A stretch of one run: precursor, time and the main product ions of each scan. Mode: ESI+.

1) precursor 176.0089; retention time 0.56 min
95.009 [1000]
86.003 [620]
104.015 [539]
116.007 [316]
125.009 [205]
86.996 [179]
137.002 [131]
146.005 [114]
95.998 [110]
106.999 [105]
88.001 [92]
94.943 [81]
100.981 [79]
107.990 [77]

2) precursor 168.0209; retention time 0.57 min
108.017 [1000]
101.998 [801]
100.003 [458]
100.991 [254]
120.979 [247]
151.992 [209]
92.992 [180]
101.978 [168]
157.025 [135]
119.019 [118]
131.005 [103]
111.003 [101]
109.020 [93]
109.004 [87]

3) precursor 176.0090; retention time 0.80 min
95.009 [1000]
104.015 [377]
125.009 [230]
86.001 [228]
116.005 [119]
103.992 [61]
94.984 [56]
146.015 [54]
118.001 [53]
115.024 [52]
96.999 [36]
77.996 [34]
81.017 [32]
86.991 [30]

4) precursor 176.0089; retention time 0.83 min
95.008 [1000]
104.014 [728]
86.004 [481]
125.009 [220]
116.004 [205]
146.007 [122]
116.994 [75]
96.006 [66]
118.000 [65]
99.974 [53]
79.022 [51]
95.978 [47]
97.992 [40]
76.998 [31]

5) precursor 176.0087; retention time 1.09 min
95.010 [1000]
104.014 [469]
86.003 [358]
116.006 [291]
95.999 [153]
125.012 [147]
88.000 [82]
77.986 [69]
145.986 [69]
108.007 [68]
76.998 [65]
118.993 [61]
113.020 [56]
86.994 [52]

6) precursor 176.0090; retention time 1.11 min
95.009 [1000]
104.013 [840]
86.004 [515]
116.007 [510]
87.006 [150]
97.993 [138]
106.999 [123]
94.976 [122]
125.022 [119]
91.028 [107]
98.986 [98]
146.005 [76]
97.006 [75]
96.007 [68]

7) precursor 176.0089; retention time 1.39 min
95.010 [1000]
104.013 [367]
116.005 [196]
86.002 [190]
96.005 [117]
146.005 [103]
76.998 [102]
106.998 [86]
107.987 [55]
99.005 [54]
97.007 [52]
118.000 [46]
108.011 [43]
77.988 [43]

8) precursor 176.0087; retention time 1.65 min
95.010 [1000]
104.015 [469]
116.005 [356]
86.004 [332]
125.014 [199]
96.001 [131]
146.010 [122]
94.976 [84]
87.005 [64]
77.988 [64]
117.002 [59]
173.950 [58]
102.949 [53]
74.974 [27]

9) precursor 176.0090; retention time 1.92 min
95.009 [1000]
86.003 [257]
96.007 [201]
104.012 [189]
86.993 [156]
116.005 [148]
99.006 [127]
125.012 [66]
96.997 [56]
137.000 [43]
107.001 [41]
118.948 [41]
77.989 [37]
94.918 [31]

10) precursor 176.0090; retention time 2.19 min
95.009 [1000]
104.014 [370]
125.012 [265]
116.005 [193]
86.002 [114]
77.000 [106]
72.991 [50]
85.989 [48]
99.037 [40]
109.987 [38]
117.001 [37]
137.000 [34]
95.999 [31]
146.011 [27]

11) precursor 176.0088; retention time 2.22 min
95.009 [1000]
86.002 [493]
104.013 [357]
116.004 [303]
95.999 [120]
86.988 [75]
95.100 [56]
105.015 [54]
94.130 [53]
97.994 [46]
146.008 [46]
155.012 [42]

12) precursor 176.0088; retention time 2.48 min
95.009 [1000]
104.013 [278]
116.006 [267]
86.003 [264]
146.007 [196]
125.011 [159]
96.005 [97]
76.997 [90]
99.005 [77]
129.008 [74]
119.922 [66]
85.970 [62]
86.990 [60]
100.931 [58]

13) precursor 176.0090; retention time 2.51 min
95.009 [1000]
104.015 [487]
86.004 [388]
116.007 [220]
96.005 [98]
86.993 [87]
107.004 [71]
146.002 [43]
102.951 [41]
125.011 [40]
76.999 [38]
120.961 [31]
151.004 [31]
137.001 [28]

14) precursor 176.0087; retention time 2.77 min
95.009 [1000]
116.008 [461]
104.012 [440]
86.004 [211]
86.991 [147]
146.008 [65]
85.988 [58]
90.031 [50]
109.988 [44]
116.990 [43]
100.938 [37]
95.998 [36]
88.936 [36]
86.059 [35]

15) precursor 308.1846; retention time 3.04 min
308.186 [1000]
188.968 [308]
152.941 [282]
207.021 [169]
165.096 [137]
227.115 [108]
230.245 [100]
170.954 [93]
189.966 [93]
74.933 [85]
135.083 [85]
115.999 [52]

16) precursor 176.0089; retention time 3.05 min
95.008 [1000]
104.015 [481]
116.007 [410]
86.004 [314]
146.008 [232]
125.011 [210]
86.995 [139]
109.001 [97]
99.011 [76]
117.999 [68]
72.989 [59]
97.995 [57]
96.007 [53]
116.074 [53]

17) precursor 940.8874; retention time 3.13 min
247.098 [1000]
351.163 [306]
572.231 [302]
572.734 [191]
248.102 [159]
757.275 [140]
758.280 [80]
352.166 [76]
425.131 [67]
573.236 [60]
775.294 [30]
613.183 [24]
249.104 [23]
635.203 [23]

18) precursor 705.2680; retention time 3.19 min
353.143 [1000]
207.067 [886]
249.079 [279]
335.131 [257]
354.146 [145]
208.070 [84]
311.132 [44]
336.135 [44]
250.083 [37]
255.068 [32]
131.050 [25]
335.091 [17]
295.101 [15]
209.070 [13]

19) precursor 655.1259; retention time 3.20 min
255.067 [1000]
256.072 [217]
347.050 [211]
329.033 [191]
565.089 [143]
547.070 [135]
311.026 [65]
566.208 [49]
341.155 [49]
548.203 [48]
149.032 [48]
486.263 [46]
240.202 [44]
566.088 [41]

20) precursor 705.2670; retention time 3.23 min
255.066 [1000]
207.067 [316]
305.117 [228]
295.136 [209]
337.148 [197]
629.149 [191]
233.077 [182]
329.038 [160]
256.066 [144]
347.050 [135]
353.136 [121]
319.120 [115]
647.154 [99]
306.118 [96]

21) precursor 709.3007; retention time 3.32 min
233.081 [1000]
337.145 [570]
209.082 [366]
295.134 [292]
355.157 [263]
234.086 [137]
251.091 [119]
296.136 [84]
338.151 [70]
210.084 [44]
207.102 [44]
356.159 [41]
263.110 [38]
218.061 [29]

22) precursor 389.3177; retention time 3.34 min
333.259 [1000]
389.321 [728]
234.190 [502]
261.197 [161]
250.965 [161]
232.956 [146]
335.267 [140]
118.062 [130]
193.129 [128]
134.059 [116]
259.188 [116]
190.961 [108]
173.131 [105]
262.200 [99]

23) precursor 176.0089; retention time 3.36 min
95.009 [1000]
86.004 [589]
104.017 [274]
116.005 [258]
86.995 [189]
100.962 [60]
98.006 [43]
120.963 [42]
146.010 [42]
96.002 [37]
78.993 [36]
107.000 [36]
125.010 [33]
95.118 [30]

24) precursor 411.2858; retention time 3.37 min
240.196 [1000]
172.096 [236]
411.291 [124]
154.087 [118]
241.201 [114]
139.111 [114]
167.107 [103]
116.033 [92]
107.084 [88]
142.121 [84]
337.219 [83]
155.128 [83]
222.187 [81]
93.070 [81]

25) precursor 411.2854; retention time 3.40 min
240.198 [1000]
292.268 [382]
411.290 [311]
172.096 [233]
152.109 [178]
98.024 [166]
212.203 [164]
167.106 [164]
241.198 [159]
320.187 [155]
121.100 [146]
250.076 [133]
154.085 [130]
97.029 [125]

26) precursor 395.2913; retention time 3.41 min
322.198 [1000]
276.194 [650]
248.205 [474]
323.207 [348]
71.084 [291]
377.282 [270]
277.196 [246]
93.062 [234]
206.095 [231]
192.138 [209]
106.035 [188]
263.305 [169]
378.281 [151]
178.128 [146]

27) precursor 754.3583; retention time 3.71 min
337.146 [1000]
295.133 [830]
369.166 [271]
121.065 [195]
531.345 [136]
344.171 [134]
263.110 [126]
117.068 [117]
223.095 [110]
296.128 [108]
193.051 [102]
179.072 [91]
319.139 [91]
107.050 [81]

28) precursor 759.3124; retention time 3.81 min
391.150 [1000]
376.250 [726]
373.140 [701]
394.262 [528]
374.146 [282]
333.109 [273]
395.265 [179]
389.138 [153]
536.424 [138]
377.250 [138]
723.416 [137]
357.091 [132]
224.098 [124]
378.261 [121]

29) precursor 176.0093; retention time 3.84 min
95.009 [1000]
104.015 [532]
86.001 [325]
116.004 [272]
117.000 [223]
107.988 [181]
76.999 [179]
87.970 [113]
95.995 [107]
97.003 [91]
146.003 [88]
94.988 [85]
125.010 [62]
155.019 [62]

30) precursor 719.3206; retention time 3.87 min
247.096 [1000]
351.160 [415]
719.326 [259]
248.100 [117]
193.051 [80]
371.220 [65]
352.166 [64]
207.065 [45]
215.069 [39]
233.081 [27]
229.090 [25]
131.049 [22]
335.129 [21]
181.052 [19]

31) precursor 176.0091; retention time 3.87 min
95.009 [1000]
116.004 [382]
146.007 [228]
86.004 [183]
104.015 [159]
96.996 [124]
109.991 [102]
125.010 [88]
107.001 [72]
86.993 [67]

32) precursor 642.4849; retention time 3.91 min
642.490 [1000]
469.331 [113]
568.416 [111]
569.400 [96]
397.252 [71]
440.338 [66]
439.330 [65]
467.335 [60]
398.244 [56]
251.178 [50]
495.322 [49]
513.352 [46]
224.197 [43]
468.326 [43]

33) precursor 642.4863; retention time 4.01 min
642.487 [1000]
569.402 [145]
624.477 [116]
289.188 [86]
138.092 [78]
470.329 [64]
369.252 [61]
625.475 [55]
586.418 [54]
452.331 [53]
290.193 [49]
568.415 [49]
467.330 [48]
331.241 [43]

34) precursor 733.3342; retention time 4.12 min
733.340 [1000]
247.097 [952]
193.048 [396]
351.161 [385]
413.103 [304]
371.072 [237]
163.037 [236]
551.206 [165]
475.138 [148]
121.063 [142]
371.105 [127]
341.069 [122]
444.116 [120]
248.100 [114]

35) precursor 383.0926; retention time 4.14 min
281.045 [1000]
383.091 [963]
178.998 [224]
197.008 [171]
282.048 [148]
253.048 [25]
213.052 [22]
299.051 [21]
105.039 [18]
178.970 [15]
300.051 [10]

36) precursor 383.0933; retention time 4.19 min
281.045 [1000]
383.094 [868]
282.047 [186]
197.008 [145]
178.996 [98]
280.984 [27]
105.029 [24]
169.062 [23]
213.027 [23]
179.999 [22]
85.066 [21]
206.113 [20]
292.232 [19]
372.304 [18]

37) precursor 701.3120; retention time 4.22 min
701.313 [1000]
247.097 [855]
351.159 [355]
193.049 [215]
215.070 [105]
248.100 [104]
263.090 [101]
352.162 [55]
131.048 [52]
669.287 [51]
229.085 [37]
271.093 [32]
335.127 [32]
297.116 [28]

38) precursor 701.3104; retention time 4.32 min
247.097 [1000]
351.161 [287]
248.100 [128]
701.316 [61]
193.050 [59]
352.163 [52]
335.128 [43]
215.068 [23]
229.085 [20]
207.062 [19]
417.207 [19]
131.049 [18]
297.113 [14]
205.089 [14]

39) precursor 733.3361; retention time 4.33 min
247.098 [1000]
351.160 [341]
248.098 [118]
352.166 [44]
229.084 [41]
733.339 [33]
105.033 [25]
217.046 [22]
240.197 [22]
297.113 [22]
715.333 [20]
353.172 [20]
215.074 [19]
435.316 [18]

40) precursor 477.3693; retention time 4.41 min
477.373 [1000]
404.282 [340]
403.298 [296]
459.363 [225]
358.273 [175]
287.202 [163]
303.202 [132]
259.210 [125]
305.211 [124]
175.112 [106]
306.210 [106]
360.293 [99]
460.365 [95]
386.269 [89]

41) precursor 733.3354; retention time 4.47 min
247.098 [1000]
351.161 [578]
193.050 [576]
297.116 [256]
248.098 [192]
733.340 [189]
715.341 [81]
716.336 [79]
335.165 [74]
223.060 [73]
352.164 [63]
417.217 [60]
194.049 [49]
215.075 [42]

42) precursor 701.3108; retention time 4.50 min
247.098 [1000]
351.164 [316]
193.050 [107]
248.099 [85]
207.071 [65]
701.316 [55]
311.133 [52]
205.089 [39]
223.060 [35]
215.073 [33]
417.203 [30]
313.163 [29]
173.101 [28]
597.267 [28]

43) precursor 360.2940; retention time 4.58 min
79.022 [1000]
282.278 [487]
265.250 [166]
149.134 [94]
97.066 [88]
177.166 [86]
97.102 [74]
95.086 [72]
247.228 [69]
128.109 [66]
121.943 [63]
283.287 [59]
83.080 [53]
109.067 [51]

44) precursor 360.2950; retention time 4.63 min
79.020 [1000]
282.286 [294]
97.103 [108]
282.219 [94]
153.134 [87]
248.239 [83]
80.019 [82]
178.166 [69]
125.101 [65]
149.132 [64]
247.241 [55]
128.106 [51]
83.085 [45]

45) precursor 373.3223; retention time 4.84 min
373.323 [1000]
317.262 [914]
261.200 [166]
318.276 [109]
218.140 [98]
317.208 [72]
232.169 [58]
260.186 [50]
257.211 [47]
201.136 [44]
161.071 [39]
287.215 [39]
217.133 [38]
319.264 [36]

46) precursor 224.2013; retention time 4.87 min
224.201 [1000]
134.000 [169]
145.985 [135]
153.958 [116]
168.118 [110]
98.065 [109]
152.114 [80]
154.992 [76]
213.960 [73]
123.120 [69]
77.041 [67]
109.101 [67]
143.958 [66]
169.141 [63]

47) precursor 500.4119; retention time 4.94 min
500.413 [1000]
119.086 [324]
175.146 [311]
105.070 [285]
133.101 [272]
147.117 [215]
95.085 [196]
381.320 [189]
161.134 [185]
135.117 [138]
145.101 [130]
107.084 [129]
193.157 [121]
109.101 [112]

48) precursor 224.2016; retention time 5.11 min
224.200 [1000]
168.140 [147]
109.101 [132]
185.951 [105]
137.926 [98]
123.122 [92]
151.142 [86]
78.035 [79]
79.057 [76]
154.996 [73]
149.919 [73]
91.054 [72]
152.106 [70]
95.042 [64]

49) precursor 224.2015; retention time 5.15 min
224.203 [1000]
152.111 [163]
82.034 [96]
154.123 [90]
81.069 [85]
151.115 [80]
122.105 [79]
81.022 [77]
156.948 [72]
126.126 [65]
110.975 [63]
168.126 [62]
156.171 [60]
94.074 [59]

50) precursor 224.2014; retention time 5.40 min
224.204 [1000]
153.949 [196]
94.056 [123]
81.069 [109]
109.103 [109]
155.999 [102]
108.087 [102]
154.996 [100]
136.922 [97]
108.925 [96]
168.136 [94]
81.036 [93]
123.117 [92]
154.120 [84]

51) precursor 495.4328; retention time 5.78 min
495.426 [1000]
123.090 [159]
124.098 [37]
477.420 [28]
109.073 [18]
339.240 [14]
478.409 [12]
105.073 [11]
242.280 [10]
452.506 [9]
477.354 [9]
204.135 [8]
270.317 [8]
110.082 [7]

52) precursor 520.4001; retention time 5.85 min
520.400 [1000]
502.398 [621]
140.070 [435]
203.178 [258]
443.339 [235]
164.104 [226]
113.080 [214]
170.039 [214]
83.012 [207]
140.115 [206]
302.246 [182]
307.982 [182]
351.259 [181]
386.198 [181]

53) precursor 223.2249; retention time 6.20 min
150.135 [1000]
121.101 [431]
95.050 [268]
94.072 [254]
93.070 [244]
108.087 [226]
123.123 [177]
205.197 [167]
122.104 [162]
154.961 [137]
110.099 [123]
211.054 [118]
96.053 [111]
93.056 [105]

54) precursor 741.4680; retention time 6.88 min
663.464 [1000]
495.274 [833]
607.403 [596]
439.209 [478]
551.335 [379]
664.470 [325]
383.148 [245]
608.403 [237]
496.276 [167]
552.337 [158]
327.083 [99]
440.212 [91]
147.118 [69]
251.049 [61]

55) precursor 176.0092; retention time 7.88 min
95.009 [1000]
104.013 [584]
86.003 [424]
116.005 [414]
125.011 [191]
146.006 [179]
96.006 [149]
76.998 [106]
86.993 [96]
106.999 [77]
77.987 [56]
99.007 [33]
102.953 [26]
126.002 [25]

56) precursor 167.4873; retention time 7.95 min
101.998 [1000]
108.019 [773]
99.999 [631]
109.006 [590]
138.020 [324]
102.968 [196]
92.992 [190]
120.981 [188]
96.026 [160]
100.999 [151]
111.006 [149]
120.965 [143]
123.000 [133]
78.012 [131]

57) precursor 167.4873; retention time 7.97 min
100.000 [1000]
101.998 [576]
109.005 [493]
138.990 [468]
92.994 [243]
138.017 [222]
155.950 [182]
110.007 [165]
70.999 [163]
99.014 [150]
91.991 [148]
69.997 [142]
102.985 [136]
101.000 [127]

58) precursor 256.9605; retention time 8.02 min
134.955 [1000]
152.964 [521]
196.956 [391]
135.955 [167]
204.940 [151]
136.016 [143]
139.912 [142]
178.950 [135]
163.011 [104]
121.931 [74]
101.921 [69]

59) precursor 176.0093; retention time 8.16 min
95.009 [1000]
116.004 [670]
104.013 [530]
86.002 [273]
95.998 [198]
125.010 [188]
86.994 [173]
137.003 [113]
107.001 [110]
146.006 [89]
77.963 [65]
109.028 [59]
87.997 [54]
77.989 [50]

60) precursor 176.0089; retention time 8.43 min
95.008 [1000]
104.014 [385]
86.003 [255]
86.992 [165]
96.008 [103]
105.012 [64]
116.006 [52]
76.999 [40]
146.008 [39]
118.990 [39]
95.065 [37]
130.020 [34]
125.008 [32]
94.987 [32]

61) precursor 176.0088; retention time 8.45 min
95.009 [1000]
104.014 [684]
86.003 [664]
116.005 [625]
125.010 [255]
95.999 [202]
146.004 [116]
106.970 [98]
87.051 [83]
86.992 [81]
108.997 [76]
76.998 [62]
106.999 [44]
89.067 [35]

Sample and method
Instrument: Maxis II HD Bruker q-TOF
Study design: A spectral library of natural product standards from the NIH NGC collection, analysed by untargeted LC-MS/MS in positive ionization mode. Each run is a pooled well of pure compounds from a 96-well plate, so there are no experimental groups to compare.
Sample: run type: standard; material: (2E,4E)-N-(2-methylpropyl)deca-2,4-dienamide
Dataset: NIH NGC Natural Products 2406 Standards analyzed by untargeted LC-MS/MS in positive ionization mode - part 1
